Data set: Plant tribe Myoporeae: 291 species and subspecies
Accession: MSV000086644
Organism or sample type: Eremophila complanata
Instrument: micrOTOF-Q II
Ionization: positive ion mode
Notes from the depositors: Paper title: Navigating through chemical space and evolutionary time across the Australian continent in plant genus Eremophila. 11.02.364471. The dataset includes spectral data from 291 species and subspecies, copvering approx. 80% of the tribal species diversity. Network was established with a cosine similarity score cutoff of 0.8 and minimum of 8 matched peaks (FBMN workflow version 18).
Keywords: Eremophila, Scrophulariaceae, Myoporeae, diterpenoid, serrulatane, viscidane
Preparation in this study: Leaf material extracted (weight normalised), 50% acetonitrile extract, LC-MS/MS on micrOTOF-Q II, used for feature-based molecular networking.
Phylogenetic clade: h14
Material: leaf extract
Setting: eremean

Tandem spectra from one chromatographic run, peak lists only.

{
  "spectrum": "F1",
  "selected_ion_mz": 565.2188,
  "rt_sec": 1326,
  "ms2": {"503.249": 100, "175.152": 95, "217.162": 84, "547.344": 82, "121.101": 74, "504.262": 67}
}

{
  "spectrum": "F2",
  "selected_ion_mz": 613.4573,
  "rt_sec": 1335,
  "ms2": {"335.256": 100, "337.285": 52, "109.100": 48, "333.230": 44, "336.273": 38, "81.068": 35, "259.206": 33, "595.504": 32, "338.257": 26, "121.100": 25, "123.113": 24, "149.137": 23, "119.085": 22, "243.142": 21, "387.443": 20, "261.235": 20, "334.292": 20, "539.508": 20, "596.459": 20, "611.524": 19, "257.175": 17, "355.272": 17}
}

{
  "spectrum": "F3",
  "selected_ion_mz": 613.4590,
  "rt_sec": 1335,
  "ms2": {"335.253": 100, "595.473": 79, "261.221": 49, "259.206": 47, "336.260": 41, "337.276": 38, "333.237": 34, "334.243": 33, "121.098": 33, "135.123": 32, "109.101": 32, "137.136": 31, "349.267": 29, "283.217": 26, "338.266": 24, "275.235": 22, "149.130": 22, "119.087": 22, "205.772": 21, "262.227": 21, "287.277": 21, "334.286": 21}
}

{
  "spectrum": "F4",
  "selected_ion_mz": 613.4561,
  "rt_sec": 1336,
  "ms2": {"335.257": 100, "595.480": 42, "261.220": 26, "333.250": 25, "336.263": 22, "109.102": 21, "259.193": 21, "95.086": 20, "361.277": 15, "81.068": 15, "596.493": 15, "189.158": 14, "244.207": 13, "337.272": 13, "611.475": 13, "137.130": 12, "503.363": 12, "218.168": 12, "135.115": 11, "259.234": 11, "241.223": 11, "262.222": 11}
}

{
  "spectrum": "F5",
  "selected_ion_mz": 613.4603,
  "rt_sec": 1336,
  "ms2": {"335.256": 100, "261.222": 43, "595.465": 28, "337.271": 27, "336.283": 25, "95.086": 25, "259.206": 23, "333.240": 21, "201.165": 18, "91.053": 18, "502.395": 17, "543.417": 17, "109.102": 17, "338.276": 17, "389.306": 16, "595.553": 16, "521.443": 16, "133.102": 14, "121.102": 14, "123.117": 13, "241.194": 13, "243.242": 12}
}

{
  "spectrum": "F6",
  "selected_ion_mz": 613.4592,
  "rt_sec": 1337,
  "ms2": {"261.222": 100, "335.257": 82, "336.255": 71, "595.476": 50, "333.238": 50, "259.211": 49, "323.261": 36, "337.283": 35, "159.112": 32, "123.113": 31, "596.492": 30, "149.132": 29, "333.297": 28, "67.052": 26, "107.086": 25, "135.119": 25, "271.244": 24, "161.134": 24, "109.100": 24, "521.433": 23, "133.145": 23, "596.561": 23}
}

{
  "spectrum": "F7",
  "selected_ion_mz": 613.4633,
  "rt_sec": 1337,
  "ms2": {"335.257": 100, "595.462": 46, "241.194": 35, "123.118": 33, "333.245": 26, "337.274": 26, "109.103": 24, "81.069": 24, "261.225": 23, "596.470": 21, "95.085": 21, "336.265": 19, "281.213": 18, "67.055": 17, "259.205": 16, "489.361": 16, "503.391": 16, "301.283": 15, "491.413": 14, "135.121": 13, "521.438": 13, "287.196": 13}
}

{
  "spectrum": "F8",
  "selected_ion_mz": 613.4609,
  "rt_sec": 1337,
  "ms2": {"335.256": 100, "333.242": 45, "261.220": 43, "337.277": 41, "259.205": 33, "109.103": 25, "595.463": 21, "67.054": 21, "149.138": 19, "161.141": 19, "596.470": 18, "521.431": 17, "81.071": 17, "105.068": 17, "241.212": 17, "135.115": 16, "263.231": 16, "93.070": 15, "215.175": 15, "336.258": 14, "245.221": 14, "317.251": 14}
}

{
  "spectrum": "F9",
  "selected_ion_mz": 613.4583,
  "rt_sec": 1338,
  "ms2": {"335.259": 100, "595.483": 58, "337.276": 56, "333.237": 54, "259.209": 46, "336.277": 39, "261.228": 26, "596.468": 25, "109.105": 24, "95.085": 22, "81.071": 22, "187.146": 21, "163.147": 20, "121.102": 18, "334.244": 18, "503.404": 18, "205.192": 17, "281.216": 16, "137.127": 16, "544.418": 16, "361.306": 15, "421.306": 15}
}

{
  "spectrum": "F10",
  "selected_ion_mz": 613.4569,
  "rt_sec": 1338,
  "ms2": {"335.256": 100, "109.100": 50, "333.235": 43, "259.207": 42, "595.466": 37, "81.070": 35, "163.144": 34, "337.267": 31, "261.224": 26, "177.162": 24, "539.441": 22, "349.272": 21, "262.221": 20, "596.531": 19, "313.233": 18, "558.463": 17, "131.084": 16, "260.208": 16, "336.266": 16, "596.486": 16, "373.306": 16, "93.073": 15}
}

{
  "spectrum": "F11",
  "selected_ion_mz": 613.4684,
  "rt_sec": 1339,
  "ms2": {"335.257": 100, "595.466": 33, "261.216": 32, "259.205": 27, "596.484": 26, "336.263": 24, "333.245": 22, "338.269": 21, "337.271": 19, "67.052": 17, "263.219": 14, "515.361": 14, "351.240": 13, "95.086": 12, "503.423": 12, "147.115": 12, "121.099": 11, "135.116": 11, "243.245": 10, "83.082": 10, "260.151": 10, "445.302": 9}
}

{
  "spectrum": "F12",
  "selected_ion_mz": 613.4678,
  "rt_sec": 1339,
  "ms2": {"335.259": 100, "259.199": 39, "595.458": 37, "333.235": 32, "337.277": 30, "123.115": 27, "261.218": 25, "109.104": 22, "503.369": 21, "336.266": 19, "177.164": 18, "121.099": 17, "185.131": 17, "161.132": 16, "543.394": 16, "309.244": 16, "163.137": 15, "81.069": 15, "334.244": 15, "595.661": 15, "521.442": 15, "596.466": 15}
}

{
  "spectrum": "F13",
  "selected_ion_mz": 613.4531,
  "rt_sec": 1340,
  "ms2": {"335.262": 100, "337.276": 49, "595.484": 48, "259.206": 47, "596.455": 38, "261.218": 33, "521.435": 33, "109.100": 31, "333.245": 28, "81.068": 26, "95.087": 25, "123.115": 24, "135.115": 23, "133.097": 22, "121.099": 21, "355.313": 20, "79.062": 20, "259.256": 19, "93.068": 18, "111.079": 18, "242.212": 18, "334.251": 18}
}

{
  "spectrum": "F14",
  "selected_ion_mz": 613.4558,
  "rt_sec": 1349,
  "ms2": {"335.265": 100, "259.200": 48, "333.251": 46, "337.278": 44, "595.474": 42, "261.224": 41, "67.050": 33, "279.223": 30, "350.077": 29, "102.094": 28, "262.213": 27, "595.568": 26, "109.101": 25, "121.098": 25, "95.086": 24, "191.189": 23, "336.266": 23, "163.148": 22, "245.228": 22, "354.329": 22, "591.767": 22, "242.198": 20}
}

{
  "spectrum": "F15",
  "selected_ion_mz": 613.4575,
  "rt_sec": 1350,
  "ms2": {"335.256": 100, "595.474": 76, "337.277": 59, "241.177": 41, "261.219": 41, "259.202": 40, "333.240": 40, "177.156": 38, "333.284": 27, "109.099": 27, "149.137": 26, "602.852": 26, "131.084": 25, "489.352": 25, "521.470": 25, "596.458": 24, "71.079": 23, "385.370": 23, "71.047": 22, "187.143": 22, "260.042": 22, "119.084": 21}
}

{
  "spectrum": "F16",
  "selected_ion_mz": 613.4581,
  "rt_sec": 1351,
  "ms2": {"335.253": 100, "333.240": 44, "261.221": 38, "595.456": 37, "109.104": 36, "337.275": 36, "135.112": 31, "83.089": 25, "259.197": 25, "133.097": 22, "95.086": 18, "173.131": 18, "275.213": 18, "140.110": 18, "309.227": 17, "255.179": 17, "95.124": 16, "247.154": 15, "334.289": 15, "123.118": 15, "415.337": 14, "488.424": 14}
}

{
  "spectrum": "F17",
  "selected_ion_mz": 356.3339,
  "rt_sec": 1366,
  "ms2": {"62.060": 100, "95.087": 20, "85.100": 16, "339.325": 16, "71.083": 15, "338.338": 15, "97.101": 14, "81.069": 13, "109.100": 9, "340.322": 7, "341.329": 5, "69.069": 5, "197.095": 5, "111.116": 5}
}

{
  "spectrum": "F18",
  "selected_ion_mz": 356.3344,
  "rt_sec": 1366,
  "ms2": {"62.060": 100, "85.101": 29, "338.337": 28, "339.324": 25, "95.086": 21, "71.086": 20, "67.055": 11, "83.085": 10, "81.071": 10, "97.101": 9, "69.069": 8, "340.327": 7, "109.103": 7, "86.105": 6, "123.119": 5, "63.062": 5, "113.143": 5, "137.146": 4, "111.120": 4}
}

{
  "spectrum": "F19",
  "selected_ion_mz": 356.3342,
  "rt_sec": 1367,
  "ms2": {"62.061": 100, "71.085": 32, "339.331": 30, "85.102": 29, "338.344": 21, "95.086": 18, "109.102": 12, "83.086": 11, "81.069": 11, "340.327": 9, "69.068": 9, "123.113": 5, "111.116": 4}
}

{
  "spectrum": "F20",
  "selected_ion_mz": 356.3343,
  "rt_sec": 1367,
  "ms2": {"62.060": 100, "85.101": 28, "71.085": 28, "339.327": 24, "338.337": 24, "95.085": 17, "81.068": 13, "67.055": 11, "109.101": 11, "83.085": 7, "97.100": 7, "340.336": 5, "86.104": 5}
}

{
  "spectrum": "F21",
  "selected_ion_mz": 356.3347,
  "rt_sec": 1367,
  "ms2": {"62.060": 100, "71.085": 32, "339.329": 24, "85.102": 23, "95.085": 21, "338.341": 20, "109.099": 12, "83.084": 10, "97.100": 9, "81.072": 9, "123.123": 6, "111.115": 6, "340.346": 6, "67.055": 5, "113.132": 5, "63.063": 5, "69.070": 4, "96.086": 4, "99.115": 4}
}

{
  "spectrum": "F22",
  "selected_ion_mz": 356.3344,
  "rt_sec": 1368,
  "ms2": {"62.060": 100, "71.085": 30, "339.329": 27, "85.100": 21, "338.341": 16, "95.086": 15, "81.070": 10, "109.102": 9, "83.084": 8, "67.055": 7, "97.100": 7, "340.336": 7, "69.070": 5, "99.118": 4, "63.066": 4}
}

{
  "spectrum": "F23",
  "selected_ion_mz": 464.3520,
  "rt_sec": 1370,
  "ms2": {"261.221": 100, "133.102": 35, "151.112": 29, "149.131": 23, "243.215": 23, "109.101": 19, "93.072": 19, "187.128": 19, "95.086": 18, "169.123": 16, "81.070": 16, "107.088": 15, "121.100": 14, "135.118": 14, "163.147": 14, "105.068": 10, "161.139": 10, "91.054": 10, "159.117": 9, "67.054": 8, "71.046": 8, "79.052": 8}
}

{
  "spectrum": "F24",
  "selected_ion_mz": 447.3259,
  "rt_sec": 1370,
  "ms2": {"261.222": 100, "109.102": 27, "133.102": 24, "149.130": 23, "151.113": 21, "121.100": 18, "107.083": 16, "163.145": 15, "243.217": 15, "135.117": 14, "95.087": 12, "123.120": 12, "187.159": 12, "159.115": 11, "262.232": 11, "145.098": 11, "187.131": 11, "93.070": 10, "131.083": 10, "147.118": 10, "81.072": 9, "169.127": 7}
}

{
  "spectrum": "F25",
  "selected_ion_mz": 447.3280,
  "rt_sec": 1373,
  "ms2": {"261.223": 100, "133.101": 37, "151.109": 24, "243.211": 22, "149.131": 20, "109.103": 18, "262.228": 17, "121.101": 17, "123.118": 16, "135.116": 14, "173.129": 14, "107.089": 13, "95.086": 13, "81.072": 12, "163.147": 12, "244.219": 11, "187.152": 10, "79.055": 9, "67.053": 9, "161.138": 9, "147.123": 8, "85.062": 8}
}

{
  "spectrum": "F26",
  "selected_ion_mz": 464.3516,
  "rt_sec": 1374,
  "ms2": {"261.221": 100, "133.102": 62, "151.110": 34, "149.133": 28, "109.101": 26, "243.206": 23, "81.072": 23, "262.221": 22, "187.132": 20, "163.146": 19, "121.102": 18, "135.119": 16, "173.133": 13, "95.088": 13, "169.122": 13, "123.117": 13, "93.072": 11, "91.055": 11, "147.115": 11, "85.066": 11, "99.081": 10, "145.104": 9}
}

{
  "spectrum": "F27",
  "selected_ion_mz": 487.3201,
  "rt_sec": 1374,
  "ms2": {"333.205": 100, "221.083": 77, "137.132": 67, "81.072": 38, "334.207": 19, "351.219": 14, "315.191": 14, "222.084": 13, "181.046": 7, "316.197": 6, "203.072": 6, "138.135": 5, "163.086": 5}
}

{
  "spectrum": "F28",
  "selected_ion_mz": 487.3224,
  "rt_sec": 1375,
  "ms2": {"333.203": 100, "137.132": 76, "221.079": 62, "81.070": 58, "334.214": 16, "351.211": 14, "138.137": 10, "222.087": 9, "203.068": 8, "181.046": 8, "207.066": 6, "235.100": 6, "315.208": 6, "352.219": 4}
}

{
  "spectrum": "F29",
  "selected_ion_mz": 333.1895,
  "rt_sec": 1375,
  "ms2": {"203.071": 100, "221.079": 35, "163.040": 18, "217.085": 14, "204.074": 14, "189.053": 13, "315.191": 11, "81.067": 8, "191.071": 8, "177.092": 8, "123.044": 7, "231.134": 7, "181.048": 7, "218.081": 7, "135.078": 6, "205.078": 6, "175.071": 6, "207.058": 6, "151.037": 6, "222.081": 5, "163.072": 5, "69.070": 5}
}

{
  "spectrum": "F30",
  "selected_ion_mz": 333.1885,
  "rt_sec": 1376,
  "ms2": {"203.071": 100, "204.070": 19, "221.078": 14, "217.088": 14, "163.038": 12, "205.083": 7, "189.053": 7, "231.097": 6, "164.042": 6, "137.060": 6, "207.065": 5, "69.068": 5, "181.061": 5, "133.063": 4, "206.100": 4}
}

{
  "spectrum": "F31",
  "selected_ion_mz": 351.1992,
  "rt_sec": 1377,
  "ms2": {"203.071": 100, "221.081": 74, "315.196": 29, "189.057": 17, "163.038": 15, "222.082": 15, "165.056": 15, "207.063": 13, "181.050": 12, "204.072": 12, "231.100": 10, "217.087": 9, "69.069": 9, "81.066": 8, "137.060": 8, "167.028": 7, "177.051": 7, "123.043": 7, "235.104": 6, "259.138": 6, "166.057": 6, "175.073": 5}
}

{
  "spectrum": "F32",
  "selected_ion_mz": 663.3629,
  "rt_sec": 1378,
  "ms2": {"269.192": 100, "315.199": 42, "270.193": 21, "313.181": 19, "333.200": 16, "645.373": 14, "331.187": 11, "221.082": 9, "316.195": 9, "646.367": 8, "663.368": 8, "227.179": 8, "267.182": 7, "331.238": 7, "271.201": 7, "231.100": 6, "646.432": 6, "285.247": 6, "203.134": 5, "267.131": 5, "344.211": 5, "314.186": 4}
}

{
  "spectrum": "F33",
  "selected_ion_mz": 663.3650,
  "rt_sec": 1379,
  "ms2": {"269.191": 100, "315.190": 43, "270.194": 30, "645.385": 23, "313.181": 23, "333.214": 10, "221.092": 9, "203.107": 8, "646.376": 8, "331.190": 8, "647.363": 8, "251.186": 7, "332.192": 7, "316.193": 6, "267.176": 6, "285.206": 5, "227.175": 5, "640.040": 5, "594.128": 5, "314.177": 4, "286.187": 4, "334.209": 4}
}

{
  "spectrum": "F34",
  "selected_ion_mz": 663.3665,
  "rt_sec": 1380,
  "ms2": {"269.191": 100, "315.195": 30, "313.177": 22, "270.190": 20, "645.366": 17, "333.202": 15, "221.083": 13, "331.190": 10, "646.375": 8, "316.197": 8, "314.182": 7, "203.107": 5, "267.171": 5, "285.188": 5, "332.183": 4}
}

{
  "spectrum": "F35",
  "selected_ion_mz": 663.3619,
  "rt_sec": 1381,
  "ms2": {"269.189": 100, "315.191": 30, "270.191": 24, "645.366": 21, "313.177": 18, "331.193": 14, "333.203": 12, "221.079": 8, "646.391": 8, "267.177": 6, "285.179": 6, "316.199": 6, "259.132": 5, "227.175": 4, "203.108": 4}
}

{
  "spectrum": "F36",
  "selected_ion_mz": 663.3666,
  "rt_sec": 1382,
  "ms2": {"269.188": 100, "315.191": 36, "645.378": 19, "270.196": 17, "333.201": 15, "313.178": 15, "316.199": 11, "331.191": 9, "646.387": 9, "221.085": 7, "203.065": 7, "645.458": 6, "627.364": 5, "333.252": 5, "207.106": 5, "647.382": 5, "332.193": 5, "285.182": 5, "314.177": 4, "203.112": 4}
}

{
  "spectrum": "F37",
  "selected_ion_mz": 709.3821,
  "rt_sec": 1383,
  "ms2": {"673.384": 100, "691.395": 78, "655.379": 49, "692.397": 43, "315.190": 39, "674.358": 39, "656.365": 29, "247.088": 22, "221.080": 18, "657.384": 18, "672.413": 17, "359.213": 14, "655.527": 14, "692.503": 14, "261.115": 12, "629.422": 12, "690.372": 12, "690.452": 12, "654.408": 11, "561.304": 11, "341.193": 10}
}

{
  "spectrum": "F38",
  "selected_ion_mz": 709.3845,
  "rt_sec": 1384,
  "ms2": {"673.382": 100, "691.396": 78, "674.402": 48, "655.383": 41, "315.203": 30, "692.407": 29, "221.075": 27, "672.386": 24, "656.376": 23, "690.397": 20, "692.500": 18, "333.205": 13, "341.199": 12, "247.113": 12, "316.196": 11, "655.041": 10, "654.374": 10, "221.159": 10, "259.138": 9, "581.044": 8, "672.469": 8, "359.193": 7}
}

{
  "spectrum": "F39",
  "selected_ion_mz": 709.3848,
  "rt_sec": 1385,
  "ms2": {"691.393": 100, "673.390": 99, "655.375": 43, "315.199": 39, "674.392": 30, "656.387": 26, "692.392": 23, "690.392": 22, "672.390": 19, "691.597": 14, "675.417": 12, "221.079": 10, "333.211": 9, "334.201": 9, "654.388": 8, "217.087": 8, "657.392": 8, "693.503": 7, "359.197": 7, "673.667": 6, "561.264": 6, "260.137": 6}
}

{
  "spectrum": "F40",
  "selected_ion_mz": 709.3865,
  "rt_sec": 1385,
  "ms2": {"673.390": 100, "691.399": 95, "655.368": 44, "692.402": 34, "674.399": 29, "315.192": 24, "690.382": 19, "672.391": 18, "221.080": 18, "333.203": 16, "654.395": 15, "656.385": 14, "675.374": 14, "655.515": 13, "316.193": 12, "693.440": 10, "203.075": 9, "693.358": 8, "247.082": 8, "691.631": 7, "341.182": 7, "259.167": 7}
}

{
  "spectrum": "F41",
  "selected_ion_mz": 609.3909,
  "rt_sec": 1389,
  "ms2": {"591.399": 100, "221.081": 41, "573.393": 39, "592.407": 36, "311.164": 35, "315.193": 26, "574.394": 24, "259.202": 23, "245.079": 17, "333.210": 17, "285.181": 13, "593.405": 13, "277.213": 12, "135.115": 12, "201.053": 12, "313.170": 12, "317.205": 11, "329.184": 11, "229.082": 11, "222.084": 10, "263.234": 10, "316.190": 10}
}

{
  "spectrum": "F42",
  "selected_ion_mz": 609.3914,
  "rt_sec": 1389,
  "ms2": {"591.400": 100, "221.080": 77, "311.164": 64, "592.401": 60, "333.201": 43, "573.391": 42, "329.177": 32, "315.193": 29, "245.083": 27, "259.209": 26, "574.417": 20, "203.073": 17, "313.180": 17, "201.058": 17, "205.088": 16, "555.372": 16, "69.072": 15, "590.365": 14, "222.081": 14, "312.177": 13, "111.118": 13, "277.218": 13}
}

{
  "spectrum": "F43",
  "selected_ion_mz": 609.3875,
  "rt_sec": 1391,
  "ms2": {"591.403": 100, "221.081": 45, "592.406": 44, "573.383": 35, "311.167": 32, "333.204": 30, "574.396": 27, "313.177": 27, "315.198": 21, "329.172": 20, "245.078": 19, "203.069": 17, "259.203": 16, "207.068": 15, "563.405": 14, "229.085": 12, "331.189": 11, "69.070": 11, "261.215": 10, "263.233": 10, "316.202": 9, "121.103": 9}
}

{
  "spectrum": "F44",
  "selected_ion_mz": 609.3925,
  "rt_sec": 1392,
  "ms2": {"591.405": 100, "221.081": 41, "573.393": 39, "592.404": 38, "311.167": 35, "313.173": 23, "333.208": 22, "259.202": 21, "245.078": 20, "329.171": 19, "555.378": 16, "111.118": 16, "315.195": 16, "203.066": 12, "277.209": 12, "574.385": 11, "229.089": 11, "263.244": 11, "334.214": 10, "331.190": 9, "287.200": 9, "279.218": 8}
}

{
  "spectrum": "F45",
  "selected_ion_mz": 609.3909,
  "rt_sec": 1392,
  "ms2": {"591.406": 100, "592.406": 52, "221.079": 46, "573.387": 44, "311.170": 39, "315.194": 29, "313.186": 26, "259.204": 23, "574.386": 19, "333.210": 18, "245.081": 15, "609.395": 15, "69.068": 15, "555.388": 14, "329.178": 14, "285.186": 13, "177.089": 12, "277.217": 12, "261.216": 12, "203.065": 12, "109.104": 11, "312.164": 11}
}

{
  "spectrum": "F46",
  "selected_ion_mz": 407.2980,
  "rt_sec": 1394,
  "ms2": {"179.107": 100, "161.096": 40, "133.100": 17, "180.112": 16, "93.070": 16, "197.112": 10, "135.121": 8, "151.111": 7}
}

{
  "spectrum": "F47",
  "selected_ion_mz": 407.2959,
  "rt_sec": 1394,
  "ms2": {"179.109": 100, "133.100": 34, "161.096": 32, "107.087": 29, "135.116": 14, "180.111": 11, "151.107": 11, "57.066": 5, "103.072": 5, "121.065": 5}
}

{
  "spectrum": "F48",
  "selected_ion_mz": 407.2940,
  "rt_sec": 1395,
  "ms2": {"179.107": 100, "161.094": 27, "133.102": 20, "180.107": 16, "93.071": 10, "135.120": 9, "107.087": 9, "197.118": 7, "151.113": 6, "121.067": 6, "137.061": 5, "91.054": 4}
}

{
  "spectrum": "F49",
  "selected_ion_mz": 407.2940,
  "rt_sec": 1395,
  "ms2": {"179.108": 100, "161.098": 26, "107.085": 20, "133.102": 18, "135.114": 16, "121.064": 9, "180.110": 9, "123.044": 6, "93.069": 6, "105.070": 6, "197.119": 6, "248.228": 6, "71.094": 5, "130.087": 4}
}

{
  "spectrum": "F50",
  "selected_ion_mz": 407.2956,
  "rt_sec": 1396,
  "ms2": {"179.107": 100, "161.095": 32, "133.098": 20, "107.084": 12, "180.109": 9, "229.216": 6, "91.054": 6, "108.090": 6, "121.066": 5, "151.165": 5}
}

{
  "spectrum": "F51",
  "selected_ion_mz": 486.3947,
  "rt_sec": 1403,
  "ms2": {"187.134": 100, "151.111": 95, "169.122": 75, "133.102": 43, "265.254": 33, "109.101": 17, "134.104": 17, "85.064": 14, "149.134": 12, "188.137": 12, "266.254": 12, "81.073": 10, "170.124": 10, "71.048": 9, "107.086": 8, "451.384": 7, "167.160": 6, "121.100": 6, "283.265": 6, "135.117": 6, "110.105": 5, "247.240": 5}
}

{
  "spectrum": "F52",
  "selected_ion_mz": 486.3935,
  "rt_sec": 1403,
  "ms2": {"187.133": 100, "151.112": 75, "169.122": 56, "133.102": 52, "265.250": 38, "109.101": 21, "85.064": 15, "188.137": 10, "247.244": 9, "107.085": 8, "266.254": 7, "81.068": 7, "93.077": 6, "135.122": 6, "451.377": 6, "452.392": 6, "71.048": 5, "121.101": 5, "83.087": 5, "170.134": 4}
}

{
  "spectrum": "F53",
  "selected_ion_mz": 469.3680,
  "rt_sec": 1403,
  "ms2": {"151.112": 100, "133.101": 78, "169.122": 77, "187.134": 73, "109.100": 50, "265.251": 36, "85.065": 34, "107.084": 18, "152.114": 18, "247.240": 18, "121.102": 12, "71.049": 11, "97.102": 10, "188.135": 10, "135.117": 10, "266.245": 10, "111.118": 9, "134.103": 8, "93.067": 8, "248.253": 7, "123.118": 7, "97.062": 7}
}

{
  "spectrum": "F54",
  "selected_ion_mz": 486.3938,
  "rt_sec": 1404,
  "ms2": {"187.132": 100, "151.111": 81, "169.123": 56, "133.101": 39, "265.252": 34, "247.245": 14, "85.065": 11, "109.101": 11, "188.140": 10, "451.369": 9, "170.125": 8, "152.118": 8, "266.255": 6, "121.101": 5, "81.070": 5, "135.119": 5, "283.258": 5, "93.071": 4, "91.054": 4, "86.066": 4, "248.242": 4}
}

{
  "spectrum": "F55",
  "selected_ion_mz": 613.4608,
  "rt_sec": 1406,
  "ms2": {"335.256": 100, "595.473": 75, "337.271": 53, "147.114": 51, "260.211": 48, "333.242": 45, "109.101": 42, "259.206": 39, "596.486": 35, "120.100": 34, "531.418": 33, "261.213": 32, "144.102": 30, "121.105": 30, "299.258": 29, "123.114": 28, "177.152": 28, "389.305": 28, "161.125": 28, "95.082": 27, "596.432": 27, "319.245": 26}
}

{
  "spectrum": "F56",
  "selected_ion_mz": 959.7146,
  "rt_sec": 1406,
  "ms2": {"491.369": 100, "492.368": 36, "493.377": 4}
}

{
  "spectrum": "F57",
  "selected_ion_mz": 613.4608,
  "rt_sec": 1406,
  "ms2": {"335.251": 100, "259.203": 82, "337.272": 68, "261.222": 67, "595.468": 66, "95.085": 66, "333.244": 53, "596.478": 44, "81.068": 32, "233.243": 29, "231.212": 28, "531.413": 28, "109.099": 27, "521.427": 27, "123.118": 25, "147.146": 25, "137.132": 25, "159.115": 24, "451.338": 24, "161.144": 23, "349.265": 23, "131.084": 23}
}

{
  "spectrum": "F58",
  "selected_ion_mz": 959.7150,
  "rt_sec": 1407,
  "ms2": {"491.367": 100, "492.374": 20, "959.705": 6, "493.361": 5}
}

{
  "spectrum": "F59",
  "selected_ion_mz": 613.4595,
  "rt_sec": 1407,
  "ms2": {"335.260": 100, "333.243": 42, "121.101": 40, "151.146": 38, "595.473": 38, "261.215": 35, "503.407": 35, "337.284": 33, "259.205": 29, "109.102": 28, "123.117": 23, "596.478": 21, "262.216": 20, "159.114": 18, "161.135": 18, "129.106": 17, "225.160": 17, "280.226": 16, "241.191": 16, "131.090": 15, "336.276": 15, "544.407": 15}
}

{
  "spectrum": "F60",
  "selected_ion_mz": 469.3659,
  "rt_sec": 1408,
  "ms2": {"151.112": 100, "187.133": 85, "133.101": 76, "169.123": 55, "265.252": 30, "109.100": 25, "85.064": 25, "247.238": 17, "71.048": 13, "152.115": 12, "123.117": 12, "107.085": 11, "83.085": 9, "170.123": 8, "97.101": 8, "111.118": 8, "121.102": 8, "135.118": 8, "188.136": 8, "93.071": 7, "95.087": 7, "91.054": 7}
}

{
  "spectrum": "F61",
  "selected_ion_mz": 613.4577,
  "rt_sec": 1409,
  "ms2": {"335.256": 100, "121.099": 35, "595.471": 35, "261.219": 34, "336.261": 29, "259.209": 28, "337.265": 27, "109.098": 25, "241.193": 25, "133.100": 24, "333.240": 23, "521.426": 23, "596.471": 23, "147.126": 20, "363.282": 19, "95.085": 18, "339.259": 17, "149.135": 17, "262.226": 17, "67.053": 16, "135.117": 16, "255.206": 16}
}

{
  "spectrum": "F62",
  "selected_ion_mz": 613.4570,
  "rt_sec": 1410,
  "ms2": {"335.260": 100, "333.248": 81, "595.482": 71, "95.088": 61, "337.272": 57, "261.220": 49, "336.264": 42, "259.206": 39, "241.189": 36, "596.474": 29, "109.096": 25, "147.114": 24, "309.255": 21, "187.142": 21, "243.219": 20, "338.267": 19, "81.067": 19, "265.180": 18, "503.388": 18, "490.352": 18, "543.426": 18, "135.117": 18}
}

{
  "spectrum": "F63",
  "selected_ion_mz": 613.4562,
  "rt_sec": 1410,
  "ms2": {"335.258": 100, "595.473": 94, "337.279": 76, "261.219": 68, "336.265": 54, "95.085": 48, "259.212": 43, "109.101": 39, "121.102": 33, "335.325": 30, "596.488": 27, "81.069": 25, "245.224": 25, "333.243": 25, "199.128": 25, "123.121": 23, "175.177": 23, "503.344": 23, "289.254": 23, "361.285": 22, "503.400": 22, "531.395": 22}
}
